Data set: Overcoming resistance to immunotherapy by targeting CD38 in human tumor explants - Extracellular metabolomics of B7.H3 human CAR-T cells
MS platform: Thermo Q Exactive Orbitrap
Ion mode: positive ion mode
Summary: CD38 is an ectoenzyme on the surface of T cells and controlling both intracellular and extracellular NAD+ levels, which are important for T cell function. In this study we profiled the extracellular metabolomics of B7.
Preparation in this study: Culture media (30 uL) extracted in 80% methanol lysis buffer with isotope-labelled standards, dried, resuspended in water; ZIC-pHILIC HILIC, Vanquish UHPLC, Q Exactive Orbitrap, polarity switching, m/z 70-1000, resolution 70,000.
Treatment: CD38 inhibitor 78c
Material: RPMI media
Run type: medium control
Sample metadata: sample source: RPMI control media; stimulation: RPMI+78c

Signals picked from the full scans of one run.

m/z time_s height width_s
232.118 434 8.7e5 13
217.082 434 6.7e5 11
215.103 434 4.8e5 14
198.113 434 4.0e5 10
400.197 434 3.7e5 7
354.103 434 3.3e5 6
300.105 435 1.5e6 14
242.102 435 1.2e6 9
85.028 435 6.3e5 14
214.108 435 5.6e5 10
288.203 435 4.1e5 18
73.078 435 4.1e5 13
245.150 436 2.4e6 17
103.039 436 9.1e5 11
382.097 436 7.5e5 14
186.149 436 4.9e5 48
114.055 436 4.8e5 10
285.119 436 4.6e5 8
336.176 436 3.6e5 6
127.050 437 1.8e6 16
304.120 437 3.6e5 7
262.118 438 4.7e5 13
91.736 438 3.5e5 32
145.061 438 3.4e5 5
121.069 439 2.1e6 15
204.142 439 6.9e5 14
119.078 439 4.8e5 18
121.081 441 2.8e6 18
116.056 441 2.0e6 8
116.083 441 1.5e6 14
160.035 441 1.0e6 11
231.134 441 8.9e5 17
186.087 441 6.8e5 18
310.113 441 6.2e5 15
187.108 441 4.7e5 17
146.118 441 3.8e5 10
75.076 442 2.9e6 18
157.097 442 2.2e6 20
231.076 442 5.9e5 10
276.090 442 3.3e5 13
121.088 443 6.4e5 15
368.166 443 5.6e5 6
242.158 443 5.4e5 17
381.136 444 7.7e5 8
138.053 444 4.3e5 6
506.348 444 3.5e5 9
275.087 445 2.2e6 33
122.080 445 6.8e5 10
245.124 445 5.9e5 30
354.202 445 5.3e5 13
161.056 445 4.1e5 16
116.036 446 3.2e6 12
241.155 446 3.0e6 21
304.150 446 3.4e5 15
327.158 448 9.7e5 23
221.092 448 8.2e5 23
194.048 448 3.5e5 30
126.091 449 4.1e5 12
184.060 451 1.2e6 15
117.077 451 6.8e5 9
173.056 451 6.1e5 20
253.045 451 4.7e5 8
378.139 452 1.7e6 13
175.071 452 6.8e5 17
187.225 452 4.4e5 86
257.077 453 2.0e6 14
150.076 453 1.8e6 6
172.108 453 4.3e5 9
130.068 454 2.5e6 6
184.072 454 9.0e5 18
257.124 454 5.9e5 18
279.058 454 5.9e5 14
202.180 454 5.8e5 68
277.089 454 4.1e5 12
382.090 454 3.9e5 9
203.103 456 3.5e6 10
182.073 456 3.4e6 8
112.087 456 2.7e6 5
114.066 456 1.9e6 7
170.129 456 1.9e6 21
137.060 456 1.8e6 13
285.058 456 1.7e6 10
226.045 456 1.7e6 14
91.054 456 1.4e6 7
366.116 456 1.4e6 12
182.071 456 1.4e6 9
269.074 456 1.1e6 7
184.108 456 9.7e5 17
152.047 456 9.1e5 21
188.071 456 8.6e5 13
95.049 456 8.5e5 10
144.096 456 7.8e5 14
166.098 456 7.4e5 51
110.071 456 7.3e5 8
140.082 456 7.2e5 6
133.032 456 6.7e5 18
211.071 456 5.9e5 20
217.118 456 5.7e5 21
154.098 456 5.7e5 10
289.072 456 5.6e5 17
160.043 456 5.4e5 15
126.066 456 5.3e5 5
301.032 456 5.1e5 9
300.134 456 4.9e5 14
125.090 456 4.7e5 14
286.103 456 4.6e5 21
237.196 456 4.6e5 18
112.112 456 4.1e5 76
232.118 456 3.4e5 9
111.092 456 3.3e5 20
575.130 457 3.1e6 22
127.076 457 1.9e6 13
183.078 457 1.9e6 13
156.074 457 1.5e6 13
223.108 457 1.4e6 13
125.071 457 1.2e6 26
103.054 457 8.6e5 13
367.050 457 8.5e5 20
242.150 457 8.2e5 14
202.217 457 5.9e5 89
160.076 457 4.9e5 15
160.108 457 4.8e5 8
257.090 457 4.2e5 13
230.066 457 4.2e5 24
117.057 457 3.6e5 5
191.111 457 3.3e5 7
130.068 458 3.5e6 9
444.150 458 3.0e6 15
191.105 458 2.5e6 13
115.039 458 1.6e6 18
156.077 458 9.4e5 8
206.081 458 9.4e5 13
194.118 458 9.2e5 69
164.071 458 8.6e5 12
113.035 458 7.3e5 15
173.081 458 5.5e5 15
109.065 458 4.6e5 10
129.092 458 4.3e5 5
122.081 458 3.4e5 17
187.144 458 3.4e5 16
261.060 458 3.3e5 13
126.103 459 1.7e6 14
107.049 459 1.0e6 13
303.082 459 5.7e5 26
420.213 459 4.5e5 15
137.073 459 3.6e5 9
219.134 459 3.6e5 13
136.118 459 3.3e5 10
171.090 460 1.3e6 13
194.085 460 1.1e6 69
136.071 460 8.1e5 13
170.085 460 7.7e5 15
146.980 460 7.3e5 28
165.049 460 6.7e5 10
170.099 460 6.0e5 13
182.095 460 5.0e5 8
227.055 460 3.8e5 20
288.203 460 3.6e5 14
96.068 460 3.6e5 14
112.051 460 3.2e5 29
77.038 460 3.2e5 15
150.076 461 2.8e6 14
100.076 461 1.4e6 12
260.059 461 3.2e5 16
136.071 462 6.0e5 5
165.064 462 5.2e5 10
123.079 462 4.7e5 14
597.111 462 4.6e5 20
137.071 464 7.8e5 38
153.066 464 7.4e5 17
115.050 464 7.3e5 12
109.076 464 6.0e5 18
169.061 464 5.5e5 28
214.099 464 4.3e5 26
197.045 464 3.8e5 17
202.119 465 3.0e6 18
133.061 465 9.4e5 13
144.982 466 1.5e6 29
273.108 466 1.3e6 28
228.196 466 1.1e6 68
123.055 466 6.0e5 72
168.138 466 5.6e5 69
200.103 466 3.9e5 16
171.149 466 3.8e5 61
247.129 466 3.6e5 22
187.071 467 2.6e6 25
172.133 467 2.3e6 67
236.014 467 1.8e6 38
236.077 467 5.7e5 9
204.160 467 5.3e5 15
155.107 467 4.6e5 31
279.159 467 3.8e5 62
161.038 467 3.5e5 14
291.119 468 1.2e6 18
308.113 468 4.1e5 18
186.160 468 4.0e5 23
112.039 468 3.5e5 9
161.092 469 3.0e6 14
144.066 469 1.6e6 21
201.051 469 4.8e5 18
449.039 469 3.8e5 14
227.103 469 3.4e5 26
190.108 471 2.1e6 68
367.097 471 1.2e6 13
215.103 471 6.2e5 15
206.045 471 6.2e5 10
102.091 471 5.5e5 14
128.107 471 5.2e5 69
109.101 471 4.7e5 74
163.110 472 1.6e6 13
229.093 472 1.1e6 13
156.066 472 4.6e5 16
263.138 472 3.5e5 8
267.049 472 3.3e5 10
154.057 472 3.3e5 13
349.165 472 3.2e5 7
162.106 473 3.1e6 12
162.103 473 1.3e6 10
259.140 473 1.3e6 15
245.113 473 7.6e5 17
206.102 473 7.4e5 10
212.067 473 5.7e5 15
366.101 473 3.8e5 9
190.119 473 3.2e5 13
350.162 474 1.2e6 9
251.075 474 9.4e5 10
257.027 474 5.9e5 13
239.114 474 5.5e5 15
198.076 474 5.1e5 17
268.093 474 4.1e5 17
138.055 474 4.1e5 36
154.086 474 3.4e5 14
141.066 475 1.6e6 17
550.195 475 1.5e6 13
89.035 475 1.5e6 12
450.177 475 7.1e5 13
221.113 475 5.2e5 13
356.088 475 5.0e5 9
264.121 475 4.0e5 15
205.097 475 4.0e5 38
260.197 475 3.8e5 17
226.180 475 3.5e5 48
451.173 476 2.6e6 10
294.155 476 6.9e5 36
385.004 476 5.0e5 20
488.178 476 4.8e5 15
274.140 476 4.3e5 30
260.124 476 4.1e5 17
312.111 476 4.0e5 26
270.145 476 3.8e5 13
402.082 476 3.7e5 15
325.088 476 3.7e5 13
285.119 476 3.6e5 13
549.198 476 3.5e5 13
164.092 476 3.4e5 36
86.096 477 1.9e6 37
155.082 477 1.2e6 32
174.040 477 4.7e5 32
532.183 477 3.3e5 12
274.128 477 3.3e5 8
368.136 479 9.6e5 16
392.288 479 4.5e5 93
759.214 479 3.8e5 8
230.150 479 3.7e5 11
202.071 480 1.3e6 24
166.071 480 5.3e5 22
261.121 480 5.2e5 23
218.114 480 4.5e5 21
191.103 480 4.0e5 17
177.087 480 3.9e5 30
279.067 480 3.7e5 14
594.129 480 3.6e5 11
175.046 480 3.4e5 8
683.124 480 3.4e5 13
579.151 481 2.6e6 11
85.028 481 1.8e6 17
127.039 481 1.7e6 15
578.155 481 1.4e6 13
495.076 481 1.2e6 17
156.102 481 1.2e6 15
148.061 481 8.7e5 25
469.079 481 7.8e5 15
250.051 481 7.5e5 37
595.125 481 7.5e5 11
244.079 481 7.2e5 16
157.097 481 6.6e5 18
277.089 481 5.4e5 13
97.028 481 5.3e5 20
255.098 481 3.7e5 17
219.027 481 3.7e5 13
429.058 481 3.7e5 14
109.029 481 3.6e5 11
394.083 481 3.5e5 16
274.118 481 3.2e5 8
261.144 481 3.2e5 20
147.022 482 2.6e6 18
145.050 482 2.3e6 15
406.080 482 1.9e6 13
176.105 482 1.5e6 15
243.098 482 1.4e6 14
216.098 482 1.1e6 11
462.153 482 1.1e6 15
490.121 482 1.0e6 17
307.026 482 8.6e5 21
207.098 482 8.4e5 9
163.060 482 5.7e5 11
297.077 482 5.1e5 10
281.030 482 4.3e5 17
314.135 482 4.1e5 28
574.196 482 3.9e5 16
124.039 482 3.4e5 23
112.076 483 3.5e6 16
195.038 483 1.7e6 10
197.090 483 1.6e6 16
472.184 483 1.1e6 15
413.084 483 1.0e6 16
358.125 483 4.6e5 38
301.074 483 4.5e5 18
115.087 483 4.2e5 17
573.053 483 3.9e5 18
244.166 483 3.6e5 10
75.100 483 3.2e5 9
185.092 484 2.8e6 35
302.071 484 1.5e6 21
129.102 484 1.3e6 15
155.045 484 1.0e6 15
222.043 484 7.6e5 28
494.080 484 7.6e5 16
382.151 484 6.6e5 16
376.102 484 5.3e5 11
520.145 484 4.8e5 10
275.101 484 4.2e5 18
409.073 484 4.1e5 11
198.097 484 3.5e5 15
188.053 484 3.2e5 8
332.095 485 3.1e6 14
287.081 485 2.2e6 10
258.108 485 1.1e6 14
305.146 485 5.9e5 13
489.124 485 4.9e5 18
232.093 485 4.9e5 12
296.086 485 4.7e5 25
225.098 485 4.2e5 18
471.187 485 3.6e5 10
106.086 487 2.2e6 16
348.069 487 5.8e5 13
310.113 488 3.2e6 14
329.062 488 1.7e6 10
302.135 488 8.0e5 22
365.156 488 7.6e5 16
175.114 488 7.4e5 17
188.092 488 7.4e5 12
84.081 488 7.1e5 14
951.601 488 6.9e5 9
212.104 488 4.9e5 8
248.124 488 4.8e5 32
216.113 488 3.9e5 40
167.053 488 3.6e5 6
178.123 488 3.4e5 75
392.193 489 3.5e6 12
170.129 489 1.3e6 16
158.154 489 6.8e5 59
164.067 489 4.6e5 60
351.044 489 3.4e5 8
229.082 490 3.2e6 12
231.098 490 2.7e6 72
349.052 490 2.5e6 10
318.130 490 8.5e5 13
380.048 490 5.0e5 25
306.057 490 3.3e5 8
203.139 491 7.0e5 21
205.082 491 3.8e5 17
329.029 491 3.5e5 14
153.102 491 3.5e5 24
241.130 492 2.7e6 16
159.077 492 2.2e6 14
167.051 492 8.6e5 15
160.043 492 7.4e5 8
335.106 492 6.9e5 9
365.174 492 4.3e5 22
341.084 492 4.2e5 8
228.134 492 4.0e5 22
173.103 492 3.7e5 47
283.140 494 3.4e6 18
310.096 494 2.5e6 12
950.711 494 2.1e6 28
244.064 494 1.2e6 10
292.142 494 9.9e5 30
951.379 494 8.3e5 20
376.135 494 8.0e5 30
950.489 494 7.7e5 21
237.108 494 4.1e5 18
311.037 494 3.6e5 13
274.075 494 3.4e5 13
292.085 495 1.5e6 10
166.045 495 1.1e6 16
173.092 495 6.4e5 20
855.940 495 5.3e5 21
261.054 495 4.1e5 9
261.108 496 1.6e6 15
